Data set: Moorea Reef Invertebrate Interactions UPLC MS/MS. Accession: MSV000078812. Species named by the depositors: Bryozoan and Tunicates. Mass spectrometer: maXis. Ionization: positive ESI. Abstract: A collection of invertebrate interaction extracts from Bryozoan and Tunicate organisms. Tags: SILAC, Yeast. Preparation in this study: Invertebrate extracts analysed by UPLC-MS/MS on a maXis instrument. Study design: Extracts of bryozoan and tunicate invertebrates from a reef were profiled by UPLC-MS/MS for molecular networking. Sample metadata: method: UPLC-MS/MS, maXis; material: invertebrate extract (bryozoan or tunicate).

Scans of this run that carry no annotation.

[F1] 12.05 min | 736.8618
	[95.0892 51]
	[158.9683 55]
	[184.0789 64]
	[198.9758 47]
	[201.0264 43]
	[226.9523 68]
	[243.9494 59]
	[261.1802 47]
	[301.0975 43]
	[329.2397 56]
	[362.9250 100]
	[430.9107 93]
	[494.2303 51]
	[498.8929 55]
	[542.6612 54]
	[604.4940 59]
	[669.5247 47]
	[690.4570 44]

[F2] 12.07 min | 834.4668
	[136.8489 11]
	[158.9621 31]
	[184.0760 12]
	[226.9506 83]
	[227.9606 10]
	[294.9406 14]
	[362.9264 73]
	[419.2837 13]
	[422.8753 11]
	[429.2840 11]
	[430.9131 100]
	[431.9164 13]
	[498.9019 27]
	[566.8975 22]
	[766.4698 39]
	[767.4733 18]
	[831.5912 16]
	[832.6700 15]

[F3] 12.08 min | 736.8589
	[107.9669 21]
	[158.9640 29]
	[184.0652 16]
	[194.0795 15]
	[226.9506 100]
	[243.9368 21]
	[277.1116 17]
	[294.9305 31]
	[362.9278 45]
	[363.9275 14]
	[368.2620 17]
	[396.9334 14]
	[430.9122 50]
	[465.2301 16]
	[537.9219 19]
	[602.5568 15]
	[668.5480 17]
	[699.5748 15]

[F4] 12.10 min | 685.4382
	[158.9674 13]
	[175.1205 10]
	[226.9522 22]
	[226.9764 10]
	[298.9094 11]
	[331.2125 11]
	[362.9148 12]
	[413.3381 10]
	[417.2535 12]
	[459.2925 10]
	[614.5320 11]
	[615.5074 10]
	[616.5018 10]
	[638.2869 13]
	[683.4213 13]
	[683.6203 12]
	[683.7220 10]
	[685.4335 100]

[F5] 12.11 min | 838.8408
	[158.9565 15]
	[184.0734 8]
	[207.0978 8]
	[216.9352 6]
	[226.9508 67]
	[227.9657 6]
	[294.9410 13]
	[359.0683 8]
	[362.9243 47]
	[394.3147 9]
	[415.4887 8]
	[430.9127 100]
	[498.9013 15]
	[499.9017 17]
	[566.8881 19]
	[635.8932 7]
	[766.4967 10]
	[838.8460 8]

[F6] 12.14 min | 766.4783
	[158.9632 15]
	[185.0706 13]
	[185.0896 14]
	[203.2207 15]
	[218.8054 14]
	[226.9508 95]
	[227.9573 21]
	[294.9406 14]
	[362.9269 100]
	[423.9276 13]
	[430.9104 72]
	[432.2815 14]
	[438.1612 12]
	[563.3196 12]
	[607.4496 13]
	[629.4977 15]
	[629.5312 13]
	[766.4808 66]

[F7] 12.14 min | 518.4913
	[127.0629 34]
	[130.1575 39]
	[158.9656 30]
	[175.9483 24]
	[204.1006 25]
	[226.9565 33]
	[249.1085 33]
	[263.0415 24]
	[277.1351 24]
	[362.7867 30]
	[363.1770 34]
	[379.2014 30]
	[426.1377 24]
	[428.3372 30]
	[451.2471 36]
	[503.3543 26]
	[516.3376 33]
	[518.4919 100]

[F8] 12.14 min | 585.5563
	[131.8741 25]
	[135.0033 22]
	[151.0359 26]
	[158.9597 28]
	[170.1583 25]
	[221.1121 23]
	[224.2374 21]
	[226.9501 69]
	[230.9284 22]
	[242.9192 28]
	[243.9442 24]
	[265.9981 21]
	[311.2877 21]
	[359.2193 22]
	[374.3177 23]
	[518.4889 38]
	[583.5323 21]
	[585.5579 100]

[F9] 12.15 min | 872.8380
	[158.9641 32]
	[208.1096 39]
	[226.9501 100]
	[294.9398 71]
	[362.9173 26]
	[430.9138 57]
	[498.9080 36]
	[504.1088 31]
	[577.4686 29]
	[592.4256 28]
	[603.4805 26]
	[634.8723 50]
	[634.9082 30]
	[702.9148 34]
	[738.5382 26]
	[807.3040 26]
	[838.8366 45]
	[869.5967 41]

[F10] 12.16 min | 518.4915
	[158.9621 63]
	[226.9467 29]
	[243.9430 40]
	[317.2108 26]
	[323.0148 24]
	[323.3974 17]
	[331.8756 21]
	[401.3561 20]
	[449.2589 17]
	[451.2467 21]
	[473.2508 23]
	[483.7797 25]
	[502.4863 23]
	[513.1964 25]
	[515.3660 29]
	[515.4476 21]
	[516.4501 20]
	[518.4929 100]

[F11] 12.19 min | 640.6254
	[158.9693 13]
	[226.9473 36]
	[228.9525 12]
	[243.9398 22]
	[283.2673 12]
	[284.2557 11]
	[285.2861 17]
	[295.7851 11]
	[302.2925 11]
	[312.2333 14]
	[312.3243 25]
	[316.2195 13]
	[341.3484 14]
	[413.1927 11]
	[577.4858 44]
	[613.9664 11]
	[637.5148 13]
	[640.6236 100]

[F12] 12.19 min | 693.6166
	[115.0893 40]
	[158.9664 31]
	[181.8001 31]
	[226.9487 76]
	[265.2578 32]
	[300.2935 38]
	[352.8993 46]
	[361.3178 33]
	[379.3249 48]
	[380.3430 33]
	[383.2514 36]
	[397.3424 56]
	[411.3627 33]
	[420.8875 46]
	[628.9252 34]
	[629.5118 100]
	[630.5128 40]
	[675.6118 39]

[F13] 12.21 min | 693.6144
	[105.0746 35]
	[115.0871 62]
	[116.0937 37]
	[158.9659 29]
	[216.9242 29]
	[226.9519 100]
	[309.2694 29]
	[311.2910 30]
	[352.8948 29]
	[362.3167 34]
	[379.3330 78]
	[397.3400 83]
	[398.3469 37]
	[416.3477 31]
	[527.4786 29]
	[539.6256 35]
	[629.5250 76]
	[693.6116 51]

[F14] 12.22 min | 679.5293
	[134.9983 31]
	[226.9538 100]
	[256.9575 30]
	[270.9646 34]
	[294.9341 50]
	[300.1593 33]
	[337.0079 24]
	[344.1213 24]
	[362.9218 27]
	[363.9617 31]
	[405.2226 26]
	[466.8645 28]
	[533.1765 22]
	[608.4054 33]
	[613.5142 51]
	[677.4517 29]
	[677.5434 63]
	[679.5237 75]

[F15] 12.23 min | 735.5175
	[158.9631 43]
	[165.0062 25]
	[226.9481 37]
	[266.2445 26]
	[362.9265 40]
	[408.1266 27]
	[410.3315 28]
	[419.2838 31]
	[430.9081 34]
	[498.9172 26]
	[603.4019 41]
	[663.5320 35]
	[664.5289 42]
	[665.4801 27]
	[667.5258 88]
	[668.5302 100]
	[732.4854 30]
	[732.6415 37]

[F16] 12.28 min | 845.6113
	[133.8732 30]
	[153.1650 33]
	[183.1194 30]
	[221.1298 28]
	[223.1485 34]
	[235.1203 32]
	[239.1826 30]
	[265.1974 48]
	[287.1876 35]
	[297.9753 31]
	[313.2098 34]
	[335.2541 29]
	[372.9682 32]
	[430.9130 52]
	[592.4332 41]
	[776.6041 31]
	[841.8212 32]
	[845.6149 100]

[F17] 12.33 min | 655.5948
	[122.1124 36]
	[227.9506 40]
	[229.1514 29]
	[251.0836 33]
	[263.1349 31]
	[271.0039 27]
	[277.1547 30]
	[336.9291 27]
	[420.8492 30]
	[543.4905 30]
	[621.3865 41]
	[651.5566 32]
	[652.4555 36]
	[652.5079 58]
	[652.5671 40]
	[653.5270 73]
	[653.5848 46]
	[655.5961 100]

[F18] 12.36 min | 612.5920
	[96.0946 62]
	[111.0787 57]
	[135.0016 55]
	[202.9570 47]
	[226.9480 85]
	[237.2180 59]
	[253.9376 58]
	[265.2719 56]
	[270.1827 52]
	[271.1906 51]
	[282.2791 60]
	[286.2783 69]
	[313.3332 48]
	[319.3044 52]
	[356.3485 51]
	[589.7270 53]
	[595.5785 100]
	[612.5842 92]

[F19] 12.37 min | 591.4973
	[135.0008 10]
	[208.9509 8]
	[217.9263 9]
	[226.9506 12]
	[231.1004 10]
	[265.2198 10]
	[303.2166 10]
	[310.3091 8]
	[312.3245 8]
	[335.2647 9]
	[357.2162 13]
	[367.3770 9]
	[371.0651 9]
	[403.3708 8]
	[488.4719 9]
	[555.3551 9]
	[588.5052 8]
	[591.4933 100]

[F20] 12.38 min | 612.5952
	[113.0853 35]
	[119.0850 45]
	[158.9689 100]
	[176.1381 35]
	[226.9646 52]
	[250.2490 41]
	[253.1362 36]
	[282.2807 50]
	[294.9340 42]
	[307.2195 37]
	[312.3199 38]
	[319.3042 42]
	[326.3429 48]
	[535.6589 69]
	[594.6036 39]
	[597.0669 41]
	[610.0793 53]
	[612.5955 45]

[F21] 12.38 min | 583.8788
	[106.9545 46]
	[158.9639 53]
	[226.9493 100]
	[242.9228 86]
	[243.9496 47]
	[244.9226 41]
	[275.8813 46]
	[291.2361 40]
	[297.2785 42]
	[311.9931 43]
	[313.2716 41]
	[367.2360 42]
	[397.0324 43]
	[467.1652 45]
	[526.1819 42]
	[544.4969 55]
	[564.5942 60]
	[582.3646 53]

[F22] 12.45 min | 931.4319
	[158.9635 13]
	[164.9194 7]
	[226.8930 7]
	[226.9510 100]
	[235.0969 11]
	[265.9722 5]
	[284.0314 7]
	[339.1512 6]
	[354.1819 6]
	[362.9259 12]
	[363.9316 6]
	[566.8749 5]
	[592.4885 6]
	[738.4895 6]
	[753.1170 5]
	[755.7010 5]
	[770.8478 9]
	[929.6370 5]

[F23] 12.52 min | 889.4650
	[109.0814 20]
	[135.0019 20]
	[153.0539 22]
	[158.9628 37]
	[226.9490 100]
	[233.1486 21]
	[267.1275 18]
	[291.1204 21]
	[294.9333 22]
	[358.0545 20]
	[533.1986 19]
	[546.9216 20]
	[566.8926 19]
	[574.3758 24]
	[591.4999 22]
	[745.5038 19]
	[821.7314 18]
	[822.6039 23]

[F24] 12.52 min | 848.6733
	[109.1188 28]
	[158.9608 44]
	[195.1141 36]
	[198.1402 27]
	[226.9486 100]
	[227.9542 42]
	[235.1329 25]
	[253.2182 29]
	[275.1777 38]
	[279.2143 25]
	[294.9337 30]
	[299.1878 25]
	[440.3369 31]
	[500.3561 69]
	[501.3670 41]
	[508.1346 25]
	[777.9388 30]
	[785.6746 38]

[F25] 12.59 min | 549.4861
	[190.9804 46]
	[226.9505 53]
	[230.9281 37]
	[235.0921 42]
	[259.0213 36]
	[325.2027 35]
	[352.8092 45]
	[370.8776 41]
	[373.2408 35]
	[428.3411 43]
	[429.3007 45]
	[467.2557 38]
	[486.3644 37]
	[501.3970 44]
	[547.3481 46]
	[547.3607 42]
	[547.4278 40]
	[549.4896 100]

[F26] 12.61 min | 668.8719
	[158.9616 74]
	[226.9488 90]
	[227.9540 34]
	[277.1844 46]
	[329.2462 31]
	[362.9273 100]
	[430.9120 78]
	[496.0710 35]
	[498.8702 40]
	[501.3611 33]
	[513.2098 31]
	[565.0717 31]
	[592.9867 37]
	[604.5847 31]
	[634.8640 40]
	[665.4256 35]
	[666.6279 86]
	[666.7137 37]

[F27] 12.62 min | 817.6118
	[158.9603 49]
	[186.1380 49]
	[226.9489 79]
	[242.9282 50]
	[270.9730 60]
	[283.0532 54]
	[289.1288 63]
	[294.9329 50]
	[303.9790 50]
	[376.1976 46]
	[406.9422 77]
	[428.2791 44]
	[431.9090 45]
	[654.7079 51]
	[655.6478 44]
	[756.5972 43]
	[757.4941 48]
	[817.6116 100]

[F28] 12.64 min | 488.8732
	[90.9839 25]
	[107.9771 26]
	[124.1581 26]
	[133.0848 27]
	[158.9717 27]
	[216.9260 51]
	[218.9214 30]
	[226.9513 100]
	[285.9951 29]
	[308.9473 28]
	[329.1668 24]
	[335.0751 24]
	[339.0846 24]
	[362.9147 24]
	[412.9095 24]
	[486.3593 32]
	[487.2502 23]
	[487.3189 50]

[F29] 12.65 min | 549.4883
	[150.9574 27]
	[204.8141 22]
	[226.9530 27]
	[227.2193 26]
	[268.2960 21]
	[272.2525 22]
	[277.2008 22]
	[311.1363 20]
	[350.8912 27]
	[360.9132 22]
	[414.2242 26]
	[424.8815 29]
	[489.3468 20]
	[515.2391 21]
	[546.8522 20]
	[547.2942 22]
	[547.3407 23]
	[549.4818 100]

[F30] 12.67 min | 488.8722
	[158.9637 27]
	[205.0874 34]
	[217.0902 29]
	[219.9214 29]
	[226.9488 100]
	[275.1581 23]
	[276.9326 22]
	[350.2097 26]
	[406.9497 22]
	[424.1602 21]
	[429.2508 24]
	[429.3002 26]
	[431.2558 32]
	[431.3095 27]
	[445.3632 23]
	[447.3550 25]
	[486.3990 22]
	[487.3559 21]
